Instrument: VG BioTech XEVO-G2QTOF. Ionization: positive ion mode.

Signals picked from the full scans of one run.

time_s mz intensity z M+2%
675 536.167 8.0e2 - -
676 593.275 2.1e3 - -
676 599.412 1.1e3 - -
677 594.279 1.1e3 1 -
678 251.187 7.7e2 - -
679 271.276 9.4e2 - -
681 599.410 2.0e3 1 -
681 381.243 1.1e3 - -
682 615.408 9.0e2 - -
684 229.142 8.0e2 - -
684 384.348 2.6e3 - -
684 338.342 8.9e3 1 -
684 406.330 7.7e2 - -
685 429.405 7.7e2 - -
687 273.168 9.6e2 - -
687 381.241 7.8e2 - -
687 599.410 2.2e3 1 -
689 229.143 8.7e2 - -
689 273.167 8.8e2 - -
690 273.169 9.4e2 1 -
691 651.284 1.8e3 - -
691 610.303 1.5e3 1 -
692 622.282 1.7e3 - -
692 1214.577 8.3e3 1 12
692 640.284 7.6e2 1 -
692 607.292 8.6e4 1 11
692 671.271 7.6e2 - -
692 1212.566 1.2e3 - -
692 621.274 7.7e2 - -
692 652.286 7.6e2 - -
692 1213.574 1.0e4 - -
692 655.278 2.8e3 1 -
692 639.282 2.0e3 - -
692 623.289 1.2e3 1 -
692 1216.585 9.9e2 1 -
693 610.295 1.5e3 - -
693 1215.589 1.1e3 - -
693 279.095 7.6e2 - -
694 606.285 6.7e3 - -
695 207.160 7.6e2 - -
697 284.296 1.1e3 - -
698 273.168 1.4e3 - -
700 279.094 8.1e2 - -
701 207.160 8.3e2 - -
701 391.285 7.5e3 1 -
701 167.035 1.7e3 1 -
701 149.024 4.3e3 1 -
701 413.268 1.6e3 1 8
701 429.241 8.3e2 1 -
701 279.161 1.6e3 - -
702 413.265 1.1e3 - -
703 393.297 9.3e2 - -
704 371.316 1.5e3 1 -
704 606.288 1.1e3 - -
705 207.161 8.1e2 - -
705 229.142 1.8e3 - -
706 606.282 8.3e2 - -
707 769.490 1.3e3 - -
707 586.458 1.1e3 - -
707 792.562 1.3e3 - -
707 785.465 8.0e2 1 26
707 764.533 1.9e3 - -
707 585.454 2.4e3 - -
707 765.538 9.0e2 1 28
708 229.141 1.0e3 - -
709 607.293 1.1e3 - -
709 606.289 8.9e2 - -
711 606.284 7.6e2 - -
713 607.293 7.9e2 - -
716 279.095 8.3e2 - -
718 101.072 1.2e3 - -
719 273.168 1.3e3 - -
721 146.981 9.2e2 - -
721 207.160 8.3e2 - -
725 338.343 1.1e4 1 2
726 228.197 8.4e2 - -
726 279.094 7.7e2 - -
731 273.168 1.3e3 1 -
739 610.189 1.3e3 - -
741 610.185 1.7e3 - -
742 207.160 7.9e2 - -
744 99.093 8.0e2 - -
749 273.169 1.5e3 - -
749 279.095 8.2e2 - -
752 229.142 2.0e3 1 -
753 182.191 7.8e2 1 -
754 130.160 7.7e2 - -
755 145.985 1.3e3 - -
755 190.989 8.2e2 - -
755 232.016 1.8e3 - -
755 204.021 8.1e2 - -
755 102.129 1.1e4 1 -
755 234.014 8.7e2 - -
755 144.983 2.2e4 - -
755 146.981 1.1e4 1 -
755 103.957 3.1e3 1 52
757 145.986 1.5e3 - -
757 102.092 9.6e2 - -
760 279.095 8.7e2 - -
764 101.072 7.9e2 - -
766 229.142 3.9e3 1 -
766 273.168 2.2e3 - -
766 215.126 1.4e3 - -
766 145.987 9.4e2 - -
766 88.077 1.3e3 - -
766 232.016 8.5e2 - -
766 201.977 7.7e2 - -
767 284.912 5.2e3 1 46
767 245.883 1.0e3 - -
767 243.886 2.9e3 - -
767 127.968 8.8e2 - -
767 184.986 7.8e4 1 42
767 140.997 2.5e4 1 40
767 139.989 2.4e4 - -
767 143.960 1.7e4 - -
767 141.985 1.1e4 - -
767 145.955 6.3e3 1 16
767 188.980 4.6e3 1 33
767 99.970 2.9e3 - -
767 125.974 2.0e3 - -
767 98.963 1.6e3 - -
767 101.964 1.2e3 - -
767 132.533 9.2e2 - -
767 182.023 8.2e2 - -
767 195.125 7.6e2 - -
767 365.107 3.1e3 - -
767 144.960 1.3e3 - -
767 158.098 1.1e3 - -
767 85.077 8.3e2 - -
767 116.072 2.2e3 - -
767 302.900 2.4e3 1 42
767 343.926 1.0e3 - -
767 445.050 9.2e2 1 45
767 182.963 5.0e3 1 -
767 575.506 2.0e3 1 -
767 497.260 1.1e3 2 -
767 223.990 6.7e3 1 -
767 354.933 8.9e2 1 -
767 577.518 8.3e2 - -
767 178.992 1.6e3 - -
767 100.511 1.1e3 - -
767 313.908 9.0e2 - -
768 291.892 4.1e3 - -
768 293.887 3.2e3 - -
768 181.990 1.7e3 - -
768 332.917 1.0e3 - -
768 250.864 8.8e2 - -
768 334.916 7.6e2 - -
768 111.522 1.1e4 - -
768 91.505 6.7e3 - -
768 99.514 2.2e3 - -
768 92.504 1.2e3 - -
768 295.887 1.0e3 - -
768 263.896 7.9e2 - -
768 111.021 8.9e4 - -
768 112.019 4.0e4 - -
768 90.507 1.6e4 - -
768 112.520 6.2e3 - -
768 114.018 1.8e3 - -
768 109.523 1.4e3 - -
768 92.005 1.2e3 - -
768 167.013 1.1e3 - -
768 89.009 9.2e2 - -
768 102.035 8.3e2 - -
768 100.958 7.6e2 - -
768 113.018 6.2e3 - -
768 256.918 1.4e3 - -
768 125.987 1.2e3 - -
768 306.893 1.0e3 - -
768 243.885 9.1e2 - -
768 131.535 2.3e3 - -
768 156.992 2.1e3 - -
768 91.008 1.7e3 - -
768 115.965 1.7e3 - -
768 137.966 1.3e3 - -
768 138.981 8.5e2 - -
768 92.007 9.1e2 - -
768 117.961 8.0e2 - -
768 158.987 9.6e2 - -
768 195.995 1.7e3 - -
769 153.960 1.2e3 - -
769 158.004 1.2e3 - -
770 154.968 1.6e3 - -
771 126.973 1.5e3 - -
771 165.985 8.2e2 - -
771 149.989 1.1e3 - -
771 130.009 8.2e2 - -
772 90.009 9.8e2 - -
773 110.021 1.6e4 - -
773 97.969 8.3e2 - -
773 180.991 8.1e2 - -
773 299.892 9.0e2 - -
773 270.887 8.7e2 - -
774 110.522 2.4e3 - -
774 89.507 6.7e3 - -
774 139.965 8.9e2 - -
774 109.023 1.4e3 - -
774 154.991 4.6e3 - -
774 142.963 9.4e2 - -
774 138.994 8.0e2 - -
775 172.957 1.4e3 - -
775 239.890 1.4e3 - -
775 353.835 8.5e2 - -
775 201.978 9.1e2 - -
776 282.912 4.9e3 1 20
776 258.887 4.5e3 - -
776 256.916 8.2e2 - -
776 341.811 1.1e3 - -
776 286.884 1.0e3 - -
776 241.885 8.9e3 1 12
776 213.890 1.4e3 1 -
776 187.960 9.2e2 - -
776 274.860 1.3e3 - -
776 253.909 2.2e3 - -
776 254.916 2.7e3 1 -
776 165.984 1.6e3 - -
777 186.957 9.4e3 - -
777 370.836 7.8e2 - -
777 199.989 3.2e3 - -
777 184.964 8.2e2 - -
777 169.978 3.6e3 - -
777 137.988 3.4e3 - -
777 149.957 1.2e3 - -
777 131.969 9.0e2 - -
778 90.509 1.1e3 - -
778 111.985 1.6e3 - -
778 170.471 1.0e3 - -
778 275.890 1.5e3 - -
778 242.889 9.3e2 - -
778 158.962 3.3e4 - -
778 147.971 3.5e3 - -
778 187.959 8.8e2 - -
779 182.986 9.6e3 1 -
780 130.967 1.5e4 1 -
780 171.994 5.2e3 1 -
780 303.885 3.0e3 - -
780 141.959 1.7e4 1 -
780 97.969 1.9e3 - -
780 114.971 1.1e3 - -
780 113.965 7.1e3 - -
781 156.967 2.5e3 - -
781 276.896 9.5e2 - -
781 184.962 8.9e2 - -
781 90.010 8.0e2 - -
781 159.965 2.8e3 - -
781 112.957 1.3e3 - -
781 287.889 9.7e2 - -
781 453.785 1.3e3 - -
781 128.952 5.7e3 - -
781 90.506 8.9e2 - -
782 494.813 1.2e3 - -
782 206.435 1.1e3 - -
782 304.887 8.8e2 - -
782 139.964 1.3e3 - -
782 98.513 2.3e3 - -
782 408.789 8.3e2 - -
782 276.899 8.2e2 - -
783 128.972 1.0e3 - -
784 96.962 3.6e3 - -
784 408.789 8.7e2 - -
784 276.897 1.1e3 1 -
785 183.988 8.6e2 - -
785 304.891 8.4e2 - -
785 453.789 1.1e3 - -
785 182.964 1.0e3 - -
786 187.960 9.3e2 - -
787 453.785 9.5e2 - -
787 145.930 1.5e3 - -
788 114.968 8.1e2 - -
793 184.986 9.2e2 - -
794 159.966 1.5e3 - -
796 159.966 1.4e3 - -
800 118.943 7.9e2 - -
802 97.969 1.2e3 - -
803 142.961 9.9e2 - -
806 159.963 8.0e2 - -
807 258.887 9.3e2 - -
812 142.961 8.7e2 - -
813 117.936 1.5e3 - -
814 163.941 1.8e3 - -
817 135.946 3.1e3 - -
822 159.969 9.6e2 - -
822 118.943 1.6e3 - -
837 107.952 9.1e2 - -
838 159.969 8.6e2 - -
877 97.970 7.6e2 1 -
878 159.968 7.7e2 - -
883 159.967 8.9e2 - -
886 159.968 8.1e2 - -
